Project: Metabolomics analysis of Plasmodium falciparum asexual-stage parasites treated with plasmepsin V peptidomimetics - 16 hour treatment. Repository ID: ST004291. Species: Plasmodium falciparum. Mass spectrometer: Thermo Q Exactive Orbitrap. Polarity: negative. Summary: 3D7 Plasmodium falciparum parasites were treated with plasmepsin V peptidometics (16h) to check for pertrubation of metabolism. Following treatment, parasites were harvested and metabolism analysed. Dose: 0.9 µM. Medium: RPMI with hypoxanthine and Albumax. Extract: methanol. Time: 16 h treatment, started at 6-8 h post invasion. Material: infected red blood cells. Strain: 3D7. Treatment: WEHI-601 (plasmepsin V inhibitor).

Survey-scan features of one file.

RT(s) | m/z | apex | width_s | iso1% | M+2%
228 | 90.952 | 9.0e4 | 6 | - | -
229 | 560.337 | 3.5e5 | 21 | - | -
229 | 737.496 | 3.1e5 | 17 | - | -
229 | 663.521 | 2.9e5 | 16 | - | -
229 | 285.222 | 2.8e5 | 8 | - | -
229 | 544.341 | 2.5e5 | 16 | - | -
229 | 650.370 | 2.3e5 | 11 | - | -
229 | 644.319 | 2.2e5 | 6 | - | -
229 | 558.321 | 1.8e5 | 8 | - | -
229 | 564.536 | 1.7e5 | 9 | - | -
229 | 228.920 | 1.1e5 | 17 | - | -
229 | 445.368 | 7.6e4 | 14 | - | -
230 | 309.280 | 2.1e5 | 9 | - | -
230 | 309.172 | 1.6e5 | 17 | - | -
230 | 294.886 | 1.1e5 | 8 | - | -
230 | 223.028 | 7.5e4 | 15 | - | -
231 | 297.280 | 3.3e5 | 17 | - | -
231 | 712.494 | 2.8e5 | 24 | - | -
231 | 664.347 | 2.4e5 | 15 | - | -
231 | 712.296 | 2.0e5 | 17 | - | -
231 | 619.588 | 1.7e5 | 17 | - | -
231 | 632.638 | 9.3e4 | 12 | - | -
231 | 441.864 | 6.6e4 | 6 | - | -
232 | 255.255 | 2.8e5 | 14 | - | -
232 | 518.288 | 1.8e5 | 6 | - | -
232 | 255.269 | 1.8e5 | 6 | - | -
232 | 91.287 | 8.5e4 | 17 | - | -
232 | 402.873 | 8.4e4 | 5 | - | -
233 | 869.577 | 3.0e5 | 17 | - | -
233 | 269.212 | 1.9e5 | 8 | - | -
233 | 271.228 | 1.9e5 | 10 | - | -
233 | 654.367 | 1.7e5 | 4 | - | -
233 | 932.584 | 1.5e5 | 9 | - | -
233 | 651.377 | 8.8e4 | 16 | - | -
233 | 306.252 | 7.8e4 | 15 | - | -
234 | 793.553 | 3.2e5 | 23 | - | -
234 | 221.155 | 3.2e5 | 16 | - | -
234 | 277.181 | 2.8e5 | 12 | - | -
234 | 283.211 | 2.6e5 | 5 | - | -
234 | 872.600 | 2.5e5 | 11 | - | -
234 | 608.321 | 2.4e5 | 13 | - | -
234 | 330.252 | 2.1e5 | 12 | - | -
235 | 871.590 | 2.8e5 | 17 | - | -
235 | 928.553 | 2.5e5 | 15 | - | -
235 | 768.359 | 2.0e5 | 8 | - | -
235 | 93.844 | 6.6e4 | 5 | - | -
235 | 213.186 | 2.7e5 | 15 | - | -
235 | 225.185 | 2.6e5 | 11 | - | -
235 | 236.105 | 2.1e5 | 9 | - | -
235 | 90.953 | 1.8e5 | 6 | - | -
235 | 850.522 | 1.7e5 | 5 | - | -
235 | 146.980 | 7.8e4 | 7 | - | -
236 | 840.544 | 3.0e5 | 23 | - | -
236 | 800.506 | 2.8e5 | 30 | - | -
236 | 816.541 | 2.2e5 | 23 | 74 | -
236 | 208.954 | 1.9e5 | 8 | - | -
236 | 592.363 | 1.7e5 | 17 | - | -
236 | 952.555 | 1.4e5 | 24 | - | -
236 | 954.570 | 1.3e5 | 11 | - | -
236 | 720.498 | 1.1e5 | 10 | - | -
237 | 91.289 | 1.6e5 | 15 | - | -
237 | 193.051 | 1.3e5 | 10 | - | -
237 | 925.525 | 6.8e4 | 26 | - | -
238 | 211.170 | 3.1e5 | 12 | - | -
238 | 866.559 | 3.1e5 | 23 | - | -
238 | 903.544 | 2.7e5 | 30 | - | -
238 | 91.177 | 2.7e5 | 28 | - | -
238 | 532.305 | 2.6e5 | 14 | - | -
238 | 930.571 | 2.3e5 | 26 | - | -
238 | 761.543 | 2.2e5 | 4 | - | -
238 | 255.197 | 1.9e5 | 7 | - | -
238 | 578.346 | 1.8e5 | 14 | - | -
238 | 878.543 | 1.5e5 | 6 | - | -
238 | 1010.519 | 1.5e5 | 27 | - | -
238 | 249.150 | 1.2e5 | 14 | - | -
238 | 846.507 | 1.2e5 | 8 | - | -
238 | 334.275 | 1.2e5 | 4 | - | -
238 | 950.539 | 7.5e4 | 23 | - | -
238 | 301.659 | 7.1e4 | 14 | - | -
239 | 311.099 | 1.8e5 | 17 | - | -
239 | 249.078 | 1.7e5 | 7 | - | -
239 | 337.331 | 1.4e5 | 13 | - | -
239 | 872.667 | 1.4e5 | 16 | - | -
239 | 896.602 | 1.4e5 | 6 | - | -
239 | 546.281 | 1.2e5 | 7 | - | -
239 | 299.201 | 1.2e5 | 8 | - | -
239 | 894.589 | 1.2e5 | 13 | - | -
239 | 719.536 | 6.8e4 | 7 | - | -
239 | 665.536 | 5.9e4 | 6 | - | -
240 | 221.082 | 3.1e5 | 32 | - | -
240 | 700.532 | 2.6e5 | 12 | - | -
240 | 688.495 | 1.4e5 | 18 | - | -
240 | 804.577 | 1.2e5 | 7 | - | -
240 | 255.276 | 1.1e5 | 8 | - | -
240 | 171.103 | 5.5e4 | 6 | - | -
241 | 726.544 | 2.0e5 | 13 | - | -
241 | 604.363 | 5.8e4 | 6 | - | -
242 | 197.155 | 3.1e5 | 15 | - | -
242 | 871.661 | 2.6e5 | 27 | - | -
242 | 728.561 | 1.9e5 | 10 | - | -
242 | 798.491 | 1.4e5 | 6 | - | -
242 | 931.572 | 1.4e5 | 7 | - | -
242 | 753.563 | 1.3e5 | 26 | - | -
242 | 725.522 | 1.2e5 | 6 | - | -
242 | 220.147 | 1.1e5 | 17 | - | -
243 | 522.284 | 2.6e5 | 15 | - | -
243 | 822.494 | 2.0e5 | 26 | - | -
243 | 154.087 | 1.3e5 | 17 | - | -
243 | 550.314 | 1.1e5 | 17 | - | -
243 | 826.518 | 6.5e4 | 22 | - | -
243 | 337.238 | 5.7e4 | 6 | - | -
244 | 924.521 | 1.8e5 | 17 | - | -
244 | 847.661 | 1.6e5 | 23 | - | -
244 | 806.561 | 1.4e5 | 6 | - | -
244 | 235.170 | 1.3e5 | 9 | - | -
244 | 1008.505 | 1.0e5 | 9 | - | -
244 | 187.134 | 1.0e5 | 17 | - | -
244 | 600.323 | 9.8e4 | 9 | - | -
244 | 225.173 | 6.8e4 | 23 | - | -
245 | 524.300 | 3.2e5 | 17 | - | -
245 | 281.140 | 1.9e5 | 12 | - | -
245 | 233.155 | 1.4e5 | 22 | - | -
245 | 592.320 | 9.4e4 | 22 | - | -
245 | 184.976 | 6.9e4 | 6 | - | -
246 | 544.267 | 2.1e5 | 17 | - | -
246 | 796.567 | 1.6e5 | 9 | - | -
246 | 195.139 | 1.1e5 | 20 | - | -
246 | 171.066 | 1.1e5 | 6 | - | -
246 | 157.145 | 6.3e4 | 6 | - | -
246 | 342.139 | 6.0e4 | 7 | - | -
246 | 740.329 | 5.7e4 | 8 | - | -
247 | 253.144 | 1.4e5 | 8 | - | -
247 | 165.128 | 1.4e5 | 13 | - | -
247 | 193.123 | 1.4e5 | 9 | - | -
247 | 282.652 | 9.9e4 | 7 | - | -
247 | 254.103 | 1.5e5 | 10 | - | -
247 | 181.124 | 1.3e5 | 8 | - | -
247 | 525.302 | 1.0e5 | 16 | - | -
247 | 393.768 | 8.7e4 | 6 | - | -
248 | 599.321 | 2.3e5 | 17 | - | -
248 | 791.596 | 2.1e5 | 19 | - | -
248 | 268.083 | 1.9e5 | 8 | - | -
248 | 167.961 | 1.1e5 | 5 | - | -
248 | 143.035 | 1.0e5 | 24 | - | -
248 | 139.113 | 1.0e5 | 6 | - | -
248 | 209.095 | 9.9e4 | 6 | - | -
248 | 387.157 | 5.8e4 | 7 | - | -
249 | 845.645 | 1.5e5 | 28 | - | -
249 | 296.667 | 1.2e5 | 9 | - | -
249 | 206.047 | 8.8e4 | 6 | - | -
250 | 318.662 | 3.2e5 | 19 | 39 | -
250 | 225.113 | 1.8e5 | 32 | - | -
250 | 616.472 | 1.1e5 | 7 | - | -
250 | 191.144 | 9.0e4 | 10 | - | -
251 | 311.654 | 1.5e5 | 10 | - | -
251 | 211.134 | 1.4e5 | 14 | - | -
251 | 1011.523 | 9.0e4 | 7 | - | -
252 | 227.129 | 2.7e5 | 11 | - | -
252 | 876.691 | 1.2e5 | 16 | - | -
252 | 90.953 | 1.2e5 | 10 | - | -
253 | 169.123 | 3.2e5 | 18 | - | -
253 | 332.678 | 1.7e5 | 16 | - | -
253 | 371.125 | 1.4e5 | 11 | - | -
253 | 736.542 | 1.2e5 | 11 | - | -
253 | 111.045 | 1.0e5 | 12 | - | -
253 | 188.906 | 9.8e4 | 15 | - | -
253 | 823.495 | 8.6e4 | 19 | - | -
253 | 654.366 | 7.8e4 | 11 | - | -
253 | 219.175 | 5.4e4 | 16 | - | -
254 | 785.543 | 1.5e5 | 14 | - | -
254 | 348.889 | 1.2e5 | 10 | - | -
254 | 508.327 | 1.0e5 | 6 | - | -
254 | 359.125 | 1.0e5 | 4 | - | -
254 | 988.535 | 6.0e4 | 12 | - | -
254 | 630.341 | 6.0e4 | 9 | - | -
254 | 851.528 | 5.8e4 | 16 | - | -
255 | 502.291 | 1.9e5 | 12 | - | -
255 | 239.140 | 1.3e5 | 9 | - | -
255 | 527.297 | 1.2e5 | 10 | - | -
255 | 824.504 | 1.1e5 | 7 | - | -
255 | 817.546 | 9.2e4 | 8 | - | -
255 | 573.345 | 9.1e4 | 6 | - | -
255 | 529.312 | 8.9e4 | 7 | - | -
255 | 849.526 | 5.5e4 | 7 | - | -
256 | 801.509 | 1.2e5 | 25 | - | -
256 | 207.139 | 8.7e4 | 24 | - | -
256 | 568.833 | 7.9e4 | 9 | - | -
257 | 173.118 | 2.6e5 | 10 | - | -
257 | 343.130 | 2.1e5 | 17 | - | -
257 | 221.118 | 1.1e5 | 8 | - | -
257 | 191.108 | 1.0e5 | 9 | - | -
257 | 208.098 | 9.6e4 | 13 | - | -
257 | 151.113 | 8.7e4 | 16 | - | -
258 | 528.309 | 2.2e5 | 15 | - | -
258 | 584.260 | 1.2e5 | 13 | - | -
258 | 188.910 | 1.2e5 | 14 | - | -
258 | 228.908 | 1.1e5 | 11 | - | -
258 | 375.157 | 9.9e4 | 10 | - | -
258 | 188.963 | 9.5e4 | 12 | - | -
258 | 247.134 | 9.4e4 | 13 | - | -
258 | 228.894 | 8.3e4 | 14 | - | -
258 | 481.232 | 8.3e4 | 14 | - | -
259 | 526.291 | 2.7e5 | 12 | - | -
259 | 424.344 | 1.9e5 | 13 | - | -
259 | 604.324 | 1.8e5 | 18 | 44 | -
259 | 498.261 | 1.4e5 | 14 | - | -
259 | 606.242 | 1.2e5 | 19 | - | -
259 | 127.113 | 1.2e5 | 7 | - | -
259 | 283.155 | 1.1e5 | 19 | - | -
259 | 522.259 | 1.0e5 | 6 | - | -
259 | 594.328 | 9.4e4 | 4 | - | -
259 | 223.134 | 8.9e4 | 10 | - | -
259 | 474.344 | 8.7e4 | 9 | - | -
259 | 399.331 | 7.6e4 | 12 | - | -
260 | 606.339 | 2.9e5 | 20 | - | -
260 | 690.322 | 2.3e5 | 15 | - | -
260 | 426.359 | 1.4e5 | 6 | - | -
260 | 341.114 | 1.4e5 | 8 | - | -
260 | 712.303 | 1.2e5 | 10 | - | -
260 | 554.347 | 9.5e4 | 6 | - | -
260 | 485.265 | 9.3e4 | 11 | - | -
260 | 330.119 | 9.3e4 | 7 | - | -
260 | 708.411 | 8.5e4 | 19 | - | -
260 | 160.098 | 8.4e4 | 17 | - | -
260 | 602.309 | 7.9e4 | 15 | - | -
260 | 566.292 | 7.7e4 | 12 | - | -
260 | 479.297 | 2.2e5 | 15 | - | -
260 | 484.328 | 2.0e5 | 17 | 42 | -
260 | 571.336 | 1.3e5 | 16 | - | -
260 | 459.250 | 1.1e5 | 13 | - | -
260 | 562.276 | 8.1e4 | 10 | - | -
261 | 381.203 | 1.6e5 | 21 | - | -
261 | 238.108 | 1.5e5 | 25 | - | -
261 | 163.077 | 1.4e5 | 8 | - | -
261 | 464.315 | 1.4e5 | 14 | - | -
261 | 684.273 | 1.2e5 | 11 | - | -
261 | 510.343 | 7.2e4 | 13 | - | -
262 | 540.330 | 3.2e5 | 15 | 28 | -
262 | 544.309 | 3.0e5 | 20 | 35 | -
262 | 558.331 | 2.3e5 | 17 | - | -
262 | 277.018 | 2.2e5 | 13 | - | -
262 | 524.277 | 2.1e5 | 10 | - | -
262 | 242.176 | 2.1e5 | 7 | - | -
262 | 480.309 | 2.1e5 | 18 | - | -
262 | 214.108 | 1.7e5 | 8 | - | -
262 | 581.329 | 1.7e5 | 14 | - | -
262 | 436.284 | 1.4e5 | 9 | - | -
262 | 568.319 | 9.3e4 | 13 | - | -
262 | 354.338 | 8.4e4 | 11 | - | -
262 | 122.958 | 8.4e4 | 11 | - | -
262 | 691.326 | 7.4e4 | 11 | - | -
263 | 572.341 | 2.1e5 | 17 | - | -
263 | 669.343 | 1.5e5 | 11 | - | -
263 | 568.364 | 1.0e5 | 14 | - | -
263 | 351.033 | 1.0e5 | 7 | - | -
264 | 476.278 | 2.6e5 | 13 | 15 | -
264 | 437.266 | 2.0e5 | 18 | - | -
264 | 457.234 | 1.9e5 | 12 | - | -
264 | 157.087 | 1.2e5 | 8 | - | -
264 | 558.244 | 9.4e4 | 12 | - | -
264 | 453.200 | 7.8e4 | 10 | - | -
264 | 823.495 | 7.7e4 | 5 | - | -
264 | 650.276 | 7.0e4 | 8 | - | -
265 | 578.309 | 3.2e5 | 16 | 36 | -
265 | 192.067 | 2.7e5 | 17 | - | -
265 | 409.235 | 2.2e5 | 16 | - | -
265 | 398.328 | 2.2e5 | 16 | - | -
265 | 666.324 | 1.5e5 | 19 | 41 | -
265 | 188.968 | 1.1e5 | 23 | - | -
265 | 688.308 | 1.1e5 | 12 | - | -
265 | 664.305 | 8.5e4 | 8 | - | -
265 | 122.983 | 8.0e4 | 7 | - | -
265 | 872.596 | 6.8e4 | 8 | - | -
265 | 774.306 | 6.8e4 | 17 | - | -
265 | 315.099 | 6.6e4 | 14 | - | -
265 | 957.656 | 6.5e4 | 10 | - | -
265 | 299.150 | 5.9e4 | 27 | - | -
266 | 662.290 | 2.4e5 | 15 | 28 | -
266 | 461.332 | 2.4e5 | 15 | - | -
266 | 435.251 | 1.3e5 | 11 | - | -
266 | 746.273 | 9.4e4 | 8 | - | -
266 | 543.349 | 8.5e4 | 5 | - | -
266 | 475.266 | 7.4e4 | 12 | - | -
267 | 474.262 | 1.3e5 | 14 | - | -
267 | 607.342 | 7.7e4 | 18 | - | -
267 | 199.134 | 6.9e4 | 7 | - | -
268 | 526.317 | 3.0e5 | 12 | - | -
268 | 222.077 | 8.2e4 | 8 | - | -
268 | 1011.524 | 7.5e4 | 7 | - | -
268 | 600.290 | 6.8e4 | 13 | - | -
269 | 335.101 | 2.8e5 | 9 | - | -
269 | 243.124 | 1.6e5 | 12 | - | -
269 | 431.218 | 1.6e5 | 13 | - | -
269 | 271.166 | 1.1e5 | 7 | - | -
269 | 368.384 | 1.1e5 | 12 | - | -
269 | 181.123 | 1.0e5 | 8 | - | -
269 | 554.310 | 1.0e5 | 9 | - | -
269 | 122.952 | 9.1e4 | 7 | - | -
269 | 450.263 | 7.2e4 | 5 | - | -
270 | 353.111 | 1.8e5 | 6 | - | -
270 | 299.104 | 1.5e5 | 7 | - | -
270 | 357.083 | 1.5e5 | 8 | - | -
270 | 397.076 | 1.1e5 | 7 | - | -
270 | 570.380 | 9.5e4 | 15 | - | -
271 | 116.934 | 1.7e5 | 41 | - | -
271 | 542.308 | 1.4e5 | 11 | - | -
271 | 188.925 | 9.9e4 | 16 | - | -
271 | 203.129 | 7.8e4 | 5 | - | -
271 | 245.139 | 7.7e4 | 11 | - | -
271 | 257.139 | 7.6e4 | 8 | - | -
271 | 616.471 | 6.9e4 | 13 | - | -
272 | 167.108 | 1.8e5 | 14 | - | -
272 | 542.346 | 1.7e5 | 14 | - | -
272 | 512.300 | 1.0e5 | 10 | - | -
272 | 122.978 | 9.2e4 | 5 | - | -
272 | 168.962 | 7.0e4 | 32 | - | -
272 | 217.062 | 6.1e4 | 9 | - | -
272 | 297.135 | 6.0e4 | 7 | - | -
273 | 167.071 | 2.0e5 | 11 | - | -
273 | 268.607 | 1.1e5 | 6 | - | -
273 | 930.573 | 8.9e4 | 7 | - | -
273 | 668.427 | 7.3e4 | 8 | - | -
273 | 127.076 | 3.3e5 | 8 | - | -
273 | 213.113 | 2.5e5 | 7 | - | -
273 | 224.056 | 1.3e5 | 15 | - | -
273 | 405.263 | 1.2e5 | 7 | - | -
273 | 345.110 | 7.1e4 | 15 | - | -
274 | 260.590 | 1.4e5 | 5 | - | -
274 | 667.423 | 1.4e5 | 12 | 85 | -
274 | 872.662 | 7.8e4 | 13 | - | -
274 | 301.166 | 7.7e4 | 10 | - | -
275 | 145.087 | 2.9e5 | 6 | - | -
275 | 210.041 | 2.0e5 | 6 | - | -
275 | 120.045 | 2.0e5 | 6 | - | -
275 | 153.092 | 1.9e5 | 7 | - | -
275 | 271.108 | 1.7e5 | 9 | - | -
276 | 761.481 | 3.3e5 | 6 | - | -
276 | 196.062 | 3.3e5 | 6 | - | -
276 | 699.479 | 3.3e5 | 6 | 34 | -
276 | 173.118 | 3.2e5 | 5 | - | -
276 | 154.087 | 2.6e5 | 4 | - | -
276 | 201.113 | 2.3e5 | 9 | - | -
276 | 183.102 | 2.0e5 | 6 | - | -
276 | 194.082 | 1.8e5 | 5 | - | -
276 | 241.108 | 1.5e5 | 9 | - | -
276 | 175.097 | 1.4e5 | 5 | - | -
276 | 783.464 | 1.3e5 | 6 | - | -
276 | 185.118 | 1.3e5 | 5 | - | -
276 | 162.056 | 8.8e4 | 4 | - | -
276 | 952.553 | 7.0e4 | 8 | - | -
277 | 495.293 | 3.4e5 | 5 | - | -
277 | 193.050 | 3.2e5 | 4 | - | -
277 | 557.292 | 2.5e5 | 4 | - | -
277 | 199.098 | 2.1e5 | 9 | - | -
277 | 171.066 | 2.1e5 | 3 | - | -
277 | 241.144 | 2.1e5 | 4 | - | -
277 | 261.136 | 2.0e5 | 5 | - | -
277 | 184.098 | 1.9e5 | 5 | - | -
277 | 373.141 | 1.8e5 | 3 | - | -
277 | 159.103 | 1.8e5 | 6 | - | -
277 | 226.108 | 1.7e5 | 5 | - | -
277 | 217.108 | 1.6e5 | 4 | - | -
277 | 510.187 | 1.5e5 | 4 | - | -
277 | 259.118 | 1.5e5 | 5 | - | -
277 | 361.142 | 1.5e5 | 3 | - | -
277 | 579.274 | 1.3e5 | 4 | - | -
277 | 215.092 | 1.3e5 | 6 | - | -
277 | 215.129 | 1.2e5 | 9 | - | -
277 | 227.092 | 1.2e5 | 6 | - | -
277 | 239.092 | 1.2e5 | 8 | - | -
277 | 213.077 | 1.1e5 | 4 | - | -
277 | 763.506 | 8.9e4 | 6 | - | -
277 | 131.071 | 7.4e4 | 6 | - | -
277 | 231.124 | 6.6e4 | 5 | - | -
277 | 127.040 | 6.2e4 | 4 | - | -
278 | 210.077 | 3.4e5 | 4 | - | -
278 | 185.082 | 3.4e5 | 5 | - | -
278 | 143.071 | 3.3e5 | 5 | - | -
278 | 101.061 | 3.3e5 | 5 | - | -
278 | 256.083 | 3.2e5 | 4 | - | -
278 | 432.181 | 3.1e5 | 4 | - | -
278 | 639.344 | 2.8e5 | 5 | - | -
278 | 173.082 | 2.8e5 | 5 | - | -
278 | 391.208 | 2.5e5 | 4 | - | -
278 | 129.056 | 2.3e5 | 6 | - | -
278 | 198.077 | 2.0e5 | 4 | - | -
278 | 389.135 | 1.9e5 | 3 | - | -
278 | 203.093 | 1.8e5 | 4 | - | -
278 | 569.264 | 1.7e5 | 5 | - | -
278 | 157.051 | 1.5e5 | 4 | - | -
278 | 187.061 | 1.2e5 | 4 | - | -
278 | 254.591 | 1.1e5 | 3 | - | -
278 | 311.114 | 6.6e4 | 11 | - | -
278 | 378.241 | 6.2e4 | 6 | - | -
279 | 122.957 | 1.2e5 | 9 | - | -
280 | 224.166 | 1.8e5 | 11 | - | -
280 | 188.906 | 1.4e5 | 8 | - | -
280 | 122.951 | 1.0e5 | 7 | - | -
281 | 700.530 | 8.7e4 | 10 | - | -
282 | 296.908 | 3.3e5 | 110 | - | -
